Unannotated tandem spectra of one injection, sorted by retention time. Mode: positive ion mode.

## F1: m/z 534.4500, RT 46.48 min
strong (>30%): 447.4059 479.3840 516.4932 517.4581
medium (5-30%): 234.1775 269.1982 274.2471 418.1399 423.2981 437.6723 460.3329 462.6835 473.4649 474.4991 475.4446 491.3385 499.6603 525.8196
weak (<5%): 129.0932 436.3405 451.3205 471.4106

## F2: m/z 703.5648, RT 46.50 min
strong (>30%): 184.0112
medium (5-30%): 185.0182 186.0316 685.6104
weak (<5%): 643.5829 644.6685

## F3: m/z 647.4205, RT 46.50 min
strong (>30%): 535.2963 591.3582 647.4209
medium (5-30%): 479.2339

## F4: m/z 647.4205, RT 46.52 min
strong (>30%): 591.4677
medium (5-30%): 535.4573 592.4661

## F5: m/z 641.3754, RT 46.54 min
strong (>30%): 517.5013
medium (5-30%): 495.5562 540.6316 582.4529 623.5505 624.5984
weak (<5%): 146.9605 171.0486 195.0021 383.3577 476.5644 559.4540 581.6800 598.0273

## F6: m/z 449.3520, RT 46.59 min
strong (>30%): 141.0728 142.0753 289.1207 290.1515 291.1450
medium (5-30%): 85.0297 99.0463 143.0828 307.2104 308.2136 309.2151 431.4218
weak (<5%): 149.0207

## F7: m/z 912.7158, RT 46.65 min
strong (>30%): 286.9062 793.6237 828.4429 912.7209
medium (5-30%): 438.4966 572.2481 652.6337 653.4135 671.6601 741.5077 747.9876 749.4704 773.3831 809.4494 825.6257 852.4883 854.0424 855.5997 871.6448 881.0876 894.6231 895.6536

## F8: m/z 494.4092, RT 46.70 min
strong (>30%): 449.4203
medium (5-30%): 448.3871 476.5089 477.4846

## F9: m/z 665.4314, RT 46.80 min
strong (>30%): 535.2969 541.4768 591.3578 647.4194
medium (5-30%): 146.9819 162.1153 212.2410 246.0326 255.1184 298.7908 326.9047 438.4026 479.2352 497.2370 540.4869 553.2985 618.5057

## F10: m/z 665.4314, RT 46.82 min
strong (>30%): 609.3763 647.4798
medium (5-30%): 541.5249 591.4042

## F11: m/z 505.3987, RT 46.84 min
strong (>30%): 249.2281 445.5006 487.5777 496.9006
medium (5-30%): 155.0334 281.1936 287.2903 360.7983 404.2918 411.4119 420.2226 428.1972 441.4761 447.5160 449.1251 455.5110 460.3672 469.5331 470.4724 477.6608 488.5086 489.5255

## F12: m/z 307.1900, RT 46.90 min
strong (>30%): 148.9608 289.1382
medium (5-30%): 71.0927 85.0662 99.0307 141.0508 166.9640
weak (<5%): 290.2662

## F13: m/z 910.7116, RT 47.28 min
strong (>30%): 650.6809 910.7090
medium (5-30%): 283.0292 286.9190 430.1905 481.2980 626.7303 648.6549 649.5476 659.8273 709.5298 793.5816 802.6061 810.1488 825.8070 831.8870 848.0353 851.5845 868.4235 880.1168 881.2567 893.6848

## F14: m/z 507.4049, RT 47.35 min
strong (>30%): 461.4281 462.4022 489.5295
medium (5-30%): 224.9543 240.9742 253.1411 385.3748 389.2625 433.4265 445.4610 447.4355 448.3718 449.7148 460.2824 471.6595 480.4378 490.4922 498.8728
weak (<5%): 271.1343 342.3759 407.3636 492.1821

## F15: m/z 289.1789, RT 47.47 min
strong (>30%): 106.1342 271.2617
medium (5-30%): 105.0855 114.1040 149.0998 151.1207 164.1130 177.1657 181.1554 191.1970 208.0320 218.1938 227.2537 228.2644 229.2159 230.0624 232.1866 233.2137 247.1706 248.2469 272.2543
weak (<5%): 219.1043

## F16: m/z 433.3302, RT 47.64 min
strong (>30%): 85.1041 127.0675 141.0941 275.1257 289.1304 320.9563 415.4028
medium (5-30%): 99.1196 149.0791 293.1953 307.2742 318.9591 323.0340 416.4969
weak (<5%): 211.0931 272.7937 287.1716 424.7104

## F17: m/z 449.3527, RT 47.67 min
strong (>30%): 149.0230 150.0265 449.3589
medium (5-30%): 151.0275
weak (<5%): 97.8528 123.1168 155.8787 168.1583 204.7588 257.7561 281.9384 312.3497 337.2346 349.8123 435.3453

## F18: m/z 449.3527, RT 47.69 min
strong (>30%): 141.0546 142.0773 289.1785 290.1788 291.1606
medium (5-30%): 85.0724 99.0229 100.1192 143.0995 148.9440 150.0566 308.2043 309.2224 431.4417
weak (<5%): 307.2973

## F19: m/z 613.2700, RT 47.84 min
strong (>30%): 239.1448 596.2529
medium (5-30%): 327.2648 339.9738 595.4030

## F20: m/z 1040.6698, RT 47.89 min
strong (>30%): 1022.8295
medium (5-30%): 536.6190 860.8197 878.6977 900.7233 955.7688 966.8800 983.0396 1023.7594 1029.3939
weak (<5%): 554.5409 877.6978 918.8985 929.6443 980.8610 987.8171 1004.5551

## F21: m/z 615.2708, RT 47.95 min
strong (>30%): 598.3854
medium (5-30%): 239.1982 240.2296 241.2625 327.3855 328.3650 342.1006 597.4432
weak (<5%): 329.3821 340.0550 341.1419

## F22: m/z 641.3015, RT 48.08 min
strong (>30%): 585.6088 623.4915 624.5339
medium (5-30%): 280.2778 307.1228 354.3377 371.4137 422.7435 441.4198 516.6746 544.6622 547.6526 556.3323 564.6177 567.6031 579.1634 581.6050 583.4400 590.5987 605.5461 625.4634 633.3427

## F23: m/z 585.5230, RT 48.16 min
strong (>30%): 203.1219 269.2032 529.3666 567.6517
medium (5-30%): 129.0360 130.9888 157.0609 158.9917 171.0872 185.1640 187.1168 199.2118 225.2455 271.2378 281.3277 287.2480 299.3369 353.3460 421.4629 473.4081 530.2682 568.6079

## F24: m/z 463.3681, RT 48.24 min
strong (>30%): 85.0788 99.0341 100.1364 141.0522 142.1218 155.0501 156.1965 289.1579 290.2159 291.2599 304.1981 305.2018 308.2388 309.2056 322.3064 323.2389 445.4588
medium (5-30%): 143.1561 193.0208 303.2647 351.2973 446.4201

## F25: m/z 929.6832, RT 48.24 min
strong (>30%): 286.9895 469.3278 483.3424
medium (5-30%): 121.9393 293.6837 375.0363 391.1886 529.2790 769.3868 866.6706 877.6008 906.0063
weak (<5%): 143.1523

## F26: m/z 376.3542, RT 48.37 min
strong (>30%): 376.3548
weak (<5%): 122.9301 163.9423 197.2529 212.9769 246.9643 264.2405 369.9929

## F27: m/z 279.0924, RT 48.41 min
strong (>30%): 205.0666
medium (5-30%): 149.0147 166.8815 219.0504 243.2624 261.2522
weak (<5%): 113.1123 135.0944 177.0574 220.1530 237.1832 251.3120

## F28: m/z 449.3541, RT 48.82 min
strong (>30%): 141.0816 142.1080 289.2380 290.1621 291.1621 431.5247
medium (5-30%): 85.0311 86.0493 99.1077 100.0951 143.1447 148.9066 150.0345 151.0417 308.2498 309.2423 389.1665 413.4569 432.6726
weak (<5%): 433.7409

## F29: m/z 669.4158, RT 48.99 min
strong (>30%): 479.3948 531.3355 545.4753 611.5672 633.6422 651.6222 652.4362
medium (5-30%): 236.9431 295.2605 311.2498 339.9932 383.3031 437.4273 481.4474 499.5091 567.5716 587.4366 595.5022 626.5962 634.4442 642.4363 650.9000

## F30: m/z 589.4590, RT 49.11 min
strong (>30%): 313.3037 327.3760 531.3630 571.7220
medium (5-30%): 149.1026 339.3944 381.2838 387.1904 396.0423 407.9370 462.3214 468.5302 490.0207 501.4157 505.2422 526.5056 527.4407 529.4175 544.4295 546.5518 572.6583 581.0757

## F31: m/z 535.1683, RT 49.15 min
strong (>30%): 517.5088
medium (5-30%): 414.7289 423.3457 433.4726 473.2940 475.4954 477.5283 479.4082 493.5473 499.5993 516.5223 518.5962 526.9326 527.5635
weak (<5%): 237.2589 335.3103 363.4045 421.7346 441.6802 461.5052 482.5060 515.4699

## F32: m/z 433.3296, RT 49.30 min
strong (>30%): 85.1015 127.0446 141.0591 275.0557 289.1057 320.8941
medium (5-30%): 99.1084 148.9404 293.1529 307.1695 319.0059 322.9367 415.4415 416.3631
weak (<5%): 238.9942 265.2399 301.3764 321.9693 383.3415 387.4117 397.3712

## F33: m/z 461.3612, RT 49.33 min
strong (>30%): 85.0647 99.0342 141.0861 155.0984 289.1386 303.1490 307.2378
medium (5-30%): 113.0490 149.0386 321.2029
weak (<5%): 83.0709 301.9938

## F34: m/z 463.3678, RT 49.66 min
strong (>30%): 149.0231 150.0262
medium (5-30%): 111.1156 134.9586 151.0270 213.8003 246.8204 255.0501 287.3221 341.2242 372.8120 400.7519 455.7937 456.1376

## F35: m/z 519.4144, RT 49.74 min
strong (>30%): 501.5520
medium (5-30%): 249.2708 265.2308 387.4479 393.1338 459.3785 461.4881 473.6555 474.4512 502.5806 503.3503 510.7883
weak (<5%): 123.1474 136.9588 175.1230 223.1964 255.2650 267.1205 357.2890 389.3901 431.4783 477.5239

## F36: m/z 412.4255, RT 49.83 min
strong (>30%): 301.0555 394.3805 395.4427
medium (5-30%): 217.0377
weak (<5%): 307.2596 351.3675 353.3200 370.0343

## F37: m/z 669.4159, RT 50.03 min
strong (>30%): 611.4863 651.6171
medium (5-30%): 250.2880 489.8139 593.4077 623.0409 633.5679 652.5746 660.8069
weak (<5%): 251.2508 277.3408 311.1805 455.3465 469.3569 470.3377 507.6638 538.5067 542.3275 566.8014 582.4512 597.0272 650.6168

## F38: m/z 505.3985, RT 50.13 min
strong (>30%): 487.4083
medium (5-30%): 233.2288 239.1967 281.0647 393.3094 445.3813 464.3692 488.3855 489.4595 495.8068 497.0532
weak (<5%): 175.0647 209.0973 275.2064 345.1986 347.1453 423.3432 431.4942 435.3720 447.5108 460.4794 470.4515

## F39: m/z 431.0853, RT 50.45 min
strong (>30%): 343.0298
medium (5-30%): 341.0481 342.0565 344.0293 361.0154

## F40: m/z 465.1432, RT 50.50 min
strong (>30%): 343.0144 344.0154 362.0253 432.0868
medium (5-30%): 147.0655 149.0446 151.0408 342.0176 360.0295 361.0259 447.3519
weak (<5%): 143.1398 298.9622 321.1672 337.0731

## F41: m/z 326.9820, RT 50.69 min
strong (>30%): 250.9831
medium (5-30%): 133.0208 174.9611 229.2234 253.2024 267.1196 309.2058 310.2362
weak (<5%): 221.1755 244.1241 269.1796 291.1278 308.2453

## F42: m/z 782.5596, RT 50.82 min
strong (>30%): 183.9799 723.5190
medium (5-30%): 184.9602 186.0081 262.0046 599.5849 724.6252

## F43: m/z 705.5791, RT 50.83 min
strong (>30%): 184.0730
medium (5-30%): 185.0765 186.0773

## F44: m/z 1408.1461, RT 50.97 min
strong (>30%): 703.7073 704.6733 886.8008 887.7189
medium (5-30%): 705.6606 886.1207 888.7086
weak (<5%): 717.6917 718.6692

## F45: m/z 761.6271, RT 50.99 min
strong (>30%): 184.0730
medium (5-30%): 185.0766 186.0773 577.5181

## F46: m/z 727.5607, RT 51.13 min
strong (>30%): 544.4960 668.4883
medium (5-30%): 146.9816 542.4896 543.4936 667.4849 727.5620

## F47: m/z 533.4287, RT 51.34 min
strong (>30%): 515.5651
medium (5-30%): 337.3800 407.3996 473.4361 475.4966 491.3503 493.5686 497.6910 498.4151 505.6965 516.4283 525.2548
weak (<5%): 267.2042 305.2301 361.3011 448.3533 501.5426 514.6635

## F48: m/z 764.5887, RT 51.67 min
strong (>30%): 184.0730
medium (5-30%): 337.2732 339.2885 623.5030 666.4576
weak (<5%): 95.0851 579.5267

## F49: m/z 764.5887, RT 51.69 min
strong (>30%): 623.5366 706.6105
medium (5-30%): 183.9527 579.5991 666.5693
weak (<5%): 578.6023

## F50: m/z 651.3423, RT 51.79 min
strong (>30%): 295.2737 322.0269 633.6796 634.3875
medium (5-30%): 277.2415
weak (<5%): 632.3712

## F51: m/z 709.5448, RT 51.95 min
strong (>30%): 184.0730 185.0766
medium (5-30%): 186.0773
weak (<5%): 187.0812

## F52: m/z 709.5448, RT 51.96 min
strong (>30%): 184.0085 184.9931
medium (5-30%): 185.9942
weak (<5%): 187.0098

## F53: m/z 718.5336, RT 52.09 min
strong (>30%): 183.9692
medium (5-30%): 577.5568 595.6021 675.5065
weak (<5%): 700.7540

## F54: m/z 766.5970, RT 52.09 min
strong (>30%): 146.9816 184.0730
medium (5-30%): 561.4858 583.4703
weak (<5%): 124.9995

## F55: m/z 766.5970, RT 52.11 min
strong (>30%): 625.5476 707.5185
medium (5-30%): 183.9749 583.5121 624.5114 668.5242 708.5841
weak (<5%): 728.6764 748.5583

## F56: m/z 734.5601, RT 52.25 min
strong (>30%): 184.0152
medium (5-30%): 185.0201 186.0014

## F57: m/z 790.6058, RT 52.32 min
strong (>30%): 184.0730
medium (5-30%): 185.0760 605.5452 692.4586
weak (<5%): 124.9996

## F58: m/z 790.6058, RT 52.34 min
strong (>30%): 605.5719 732.5770
medium (5-30%): 183.9762 603.5553 604.7054 649.5604 692.5626 731.5695
weak (<5%): 591.6006 606.2512 772.7990

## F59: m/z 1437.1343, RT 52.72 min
strong (>30%): 705.6945 732.6554 915.6825
medium (5-30%): 746.6848
weak (<5%): 719.7166

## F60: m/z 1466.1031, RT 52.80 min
strong (>30%): 732.5959 733.5920 734.5616
medium (5-30%): 746.6382 747.6121 748.6127 916.6611 1407.0692
weak (<5%): 915.6722 917.6627

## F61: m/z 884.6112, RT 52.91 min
strong (>30%): 251.0982 476.5274 519.4357 551.6592 602.7250 605.7264 618.4410 696.3933 700.0580 701.8098 756.8533 808.8937 810.5342 812.7603 824.7795 826.1748 826.9949 849.6887 855.9648 866.8806 867.9395
medium (5-30%): 319.3530

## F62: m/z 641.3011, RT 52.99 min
strong (>30%): 267.1807 624.2844
medium (5-30%): 339.9595 623.4420
weak (<5%): 249.1785

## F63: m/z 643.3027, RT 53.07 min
strong (>30%): 267.1945 626.3360
medium (5-30%): 268.1603 269.2639 340.0007 341.0635 341.9980 625.5129

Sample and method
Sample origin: Homo sapiens
Instrument: LTQ Orbitrap Velos
Method: lipidomics, positive mode
Treatment: icMERS-CoV infection
Material: Calu-3 2B4 cells
Time: 7 hours
Study: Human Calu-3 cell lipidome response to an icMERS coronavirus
